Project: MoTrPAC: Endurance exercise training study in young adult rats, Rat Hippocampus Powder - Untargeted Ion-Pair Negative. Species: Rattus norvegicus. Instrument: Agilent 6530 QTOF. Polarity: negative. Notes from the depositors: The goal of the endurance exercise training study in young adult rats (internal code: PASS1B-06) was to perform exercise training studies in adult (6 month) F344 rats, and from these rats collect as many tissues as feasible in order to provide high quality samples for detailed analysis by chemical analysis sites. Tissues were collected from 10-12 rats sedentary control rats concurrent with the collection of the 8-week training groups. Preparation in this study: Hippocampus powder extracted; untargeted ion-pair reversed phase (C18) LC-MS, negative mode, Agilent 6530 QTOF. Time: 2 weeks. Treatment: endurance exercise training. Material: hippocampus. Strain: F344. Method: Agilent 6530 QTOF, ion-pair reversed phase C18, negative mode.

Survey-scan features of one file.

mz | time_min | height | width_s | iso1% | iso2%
1011.861 | 17.04 | 2.4e3 | 12 | - | -
756.499 | 17.04 | 2.3e3 | 7 | 44 | -
788.548 | 17.04 | 1.6e3 | 22 | - | -
1070.808 | 17.04 | 1.6e3 | 10 | - | -
803.616 | 17.04 | 1.4e3 | 23 | - | -
873.775 | 17.04 | 1.3e3 | 6 | 76 | -
428.251 | 17.06 | 3.0e3 | 13 | 37 | -
652.502 | 17.06 | 2.2e3 | 9 | 51 | -
614.253 | 17.06 | 2.0e3 | 9 | - | -
617.226 | 17.06 | 2.0e3 | 10 | - | -
1067.835 | 17.06 | 1.9e3 | 11 | 69 | -
864.601 | 17.06 | 1.6e3 | 13 | - | -
538.198 | 17.06 | 1.6e3 | 13 | - | -
734.507 | 17.06 | 1.4e3 | 14 | 69 | -
620.202 | 17.06 | 1.3e3 | 8 | - | -
1013.863 | 17.06 | 1.2e3 | 11 | - | -
890.536 | 17.06 | 1.1e3 | 10 | - | -
732.534 | 17.06 | 1.1e3 | 9 | - | -
539.505 | 17.06 | 1.0e3 | 8 | - | -
465.176 | 17.07 | 1.8e3 | 11 | - | -
731.536 | 17.07 | 1.4e3 | 8 | - | -
572.311 | 17.07 | 1.2e3 | 4 | - | -
425.276 | 17.09 | 2.9e3 | 12 | 42 | -
947.970 | 17.09 | 1.9e3 | 8 | 97 | -
845.575 | 17.09 | 1.6e3 | 31 | - | -
431.224 | 17.09 | 1.5e3 | 14 | - | -
513.231 | 17.09 | 1.4e3 | 9 | - | -
821.631 | 17.09 | 1.4e3 | 24 | - | -
933.553 | 17.09 | 1.1e3 | 9 | - | -
958.968 | 17.11 | 1.8e3 | 8 | - | -
937.982 | 17.11 | 1.3e3 | 7 | 79 | -
431.228 | 17.12 | 1.6e3 | 12 | - | -
1012.862 | 17.12 | 1.6e3 | 15 | - | -
736.521 | 17.12 | 1.3e3 | 37 | - | -
734.620 | 17.12 | 1.2e3 | 16 | - | -
815.556 | 17.12 | 1.1e3 | 26 | - | -
391.283 | 17.16 | 2.0e3 | 9 | - | -
937.488 | 17.16 | 1.5e3 | 10 | - | -
957.477 | 17.16 | 1.1e3 | 10 | - | -
496.310 | 17.16 | 1.1e3 | 28 | - | -
